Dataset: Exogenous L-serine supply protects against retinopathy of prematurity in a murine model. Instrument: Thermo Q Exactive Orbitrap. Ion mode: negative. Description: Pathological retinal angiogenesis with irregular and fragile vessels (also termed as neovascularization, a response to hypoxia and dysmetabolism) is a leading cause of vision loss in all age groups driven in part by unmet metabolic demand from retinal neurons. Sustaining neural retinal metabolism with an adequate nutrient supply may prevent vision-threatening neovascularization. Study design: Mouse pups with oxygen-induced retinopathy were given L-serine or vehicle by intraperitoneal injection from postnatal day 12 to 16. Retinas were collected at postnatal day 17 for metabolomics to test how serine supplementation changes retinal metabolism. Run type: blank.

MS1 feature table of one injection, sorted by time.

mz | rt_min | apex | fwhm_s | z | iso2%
150.946 | 24.67 | 9.8e3 | 163 | - | -
154.912 | 24.67 | 8.8e3 | 8 | - | -
283.030 | 24.67 | 5.9e3 | 97 | - | -
95.984 | 24.72 | 1.2e4 | 29 | - | -
192.910 | 24.72 | 5.8e3 | 105 | - | -
76.981 | 24.74 | 9.6e3 | 17 | - | -
172.998 | 24.76 | 2.0e4 | 17 | - | -
154.981 | 24.76 | 1.1e4 | 17 | - | -
119.039 | 24.76 | 1.0e4 | 17 | - | -
94.995 | 24.83 | 3.0e4 | 15 | - | -
176.928 | 24.83 | 1.6e4 | 21 | - | -
134.046 | 24.83 | 8.9e3 | 26 | - | -
341.194 | 24.85 | 6.2e3 | 30 | - | -
172.915 | 24.90 | 2.7e4 | 18 | - | -
74.992 | 24.90 | 6.2e3 | 18 | - | -
327.179 | 24.90 | 6.0e3 | 54 | - | -
76.956 | 24.92 | 1.1e4 | 36 | - | -
338.859 | 24.92 | 9.9e3 | 105 | - | -
175.061 | 24.92 | 6.9e3 | 10 | - | -
316.877 | 24.95 | 1.5e4 | 206 | - | -
145.050 | 24.95 | 1.1e4 | 12 | - | -
216.920 | 24.95 | 1.0e4 | 40 | - | -
118.992 | 24.95 | 9.8e3 | 37 | - | -
147.028 | 24.95 | 6.6e3 | 33 | - | -
121.020 | 24.99 | 6.3e3 | 19 | - | -
94.963 | 25.01 | 3.5e4 | 11 | - | -
232.895 | 25.04 | 8.6e3 | 199 | - | -
78.384 | 25.06 | 7.1e3 | 39 | - | -
172.916 | 25.08 | 1.4e4 | 7 | - | -
172.998 | 25.11 | 2.1e4 | 22 | - | -
76.981 | 25.11 | 9.8e3 | 25 | - | -
78.383 | 25.11 | 6.2e3 | 21 | - | -
204.938 | 25.18 | 9.8e3 | 83 | - | -
172.915 | 25.22 | 2.6e4 | 12 | - | -
176.928 | 25.24 | 1.8e4 | 43 | - | -
118.941 | 25.27 | 6.4e3 | 16 | - | -
172.999 | 25.31 | 1.3e4 | 10 | - | -
154.982 | 25.31 | 7.6e3 | 8 | - | -
119.040 | 25.31 | 5.8e3 | 8 | - | -
154.980 | 25.38 | 1.1e4 | 14 | - | -
76.981 | 25.38 | 1.0e4 | 18 | - | -
119.039 | 25.38 | 9.6e3 | 40 | - | -
175.061 | 25.38 | 9.1e3 | 14 | - | -
149.045 | 25.43 | 6.8e3 | 19 | - | -
84.701 | 25.43 | 6.3e3 | 48 | - | -
235.169 | 25.43 | 6.2e3 | 264 | - | -
136.935 | 25.47 | 1.9e4 | 113 | - | -
134.046 | 25.50 | 8.4e3 | 94 | - | -
147.028 | 25.50 | 8.0e3 | 44 | - | -
154.912 | 25.54 | 1.1e4 | 23 | - | -
76.957 | 25.54 | 1.0e4 | 23 | - | -
187.061 | 25.54 | 8.3e3 | 32 | - | -
216.920 | 25.57 | 1.3e4 | 61 | - | -
94.963 | 25.59 | 3.7e4 | 8 | - | -
172.915 | 25.59 | 2.8e4 | 14 | - | -
118.992 | 25.59 | 9.3e3 | 18 | - | -
84.702 | 25.59 | 5.6e3 | 13 | - | -
175.061 | 25.66 | 6.7e3 | 18 | - | -
272.887 | 25.70 | 6.3e3 | 131 | - | -
221.917 | 25.73 | 5.7e3 | 36 | - | -
149.045 | 25.75 | 8.4e3 | 21 | - | -
78.383 | 25.77 | 6.6e3 | 44 | - | -
154.911 | 25.82 | 1.2e4 | 51 | - | -
118.992 | 25.82 | 9.8e3 | 28 | - | -
246.957 | 25.82 | 5.9e3 | 46 | - | -
121.020 | 25.84 | 6.4e3 | 19 | - | -
74.992 | 25.84 | 5.6e3 | 33 | - | -
175.061 | 25.89 | 9.5e3 | 6 | - | -
88.487 | 25.89 | 6.3e3 | 41 | - | -
94.996 | 25.91 | 3.1e4 | 11 | - | -
78.385 | 25.91 | 6.5e3 | 24 | - | -
305.926 | 25.91 | 5.9e3 | 87 | - | -
149.045 | 26.01 | 6.7e3 | 14 | - | -
119.024 | 26.03 | 7.6e3 | 53 | - | -
94.963 | 26.05 | 3.3e4 | 11 | - | -
258.880 | 26.05 | 8.1e3 | 66 | - | -
184.993 | 26.14 | 2.4e4 | 193 | - | -
136.935 | 26.19 | 1.8e4 | 29 | - | -
196.935 | 26.19 | 1.1e4 | 102 | - | -
147.028 | 26.19 | 8.0e3 | 84 | - | -
121.020 | 26.19 | 6.5e3 | 21 | - | -
172.998 | 26.21 | 2.3e4 | 26 | - | -
154.981 | 26.21 | 1.3e4 | 26 | - | -
76.981 | 26.21 | 9.9e3 | 26 | - | -
119.039 | 26.21 | 9.9e3 | 101 | - | -
176.928 | 26.23 | 2.1e4 | 23 | - | -
149.045 | 26.23 | 6.5e3 | 5 | - | -
78.383 | 26.26 | 6.2e3 | 52 | - | -
172.915 | 26.30 | 2.9e4 | 22 | - | -
154.982 | 26.33 | 1.1e4 | 15 | - | -
131.035 | 26.35 | 1.9e4 | 70 | - | -
149.045 | 26.35 | 9.1e3 | 6 | - | -
94.996 | 26.37 | 3.6e4 | 11 | - | -
119.040 | 26.42 | 8.2e3 | 15 | - | -
149.045 | 26.42 | 8.0e3 | 8 | - | -
328.878 | 26.44 | 5.9e3 | 124 | - | -
120.019 | 26.49 | 3.0e4 | 44 | - | -
180.990 | 26.49 | 6.2e3 | 102 | - | -
120.019 | 26.55 | 2.8e4 | 54 | - | -
149.045 | 26.58 | 9.5e3 | 15 | - | -
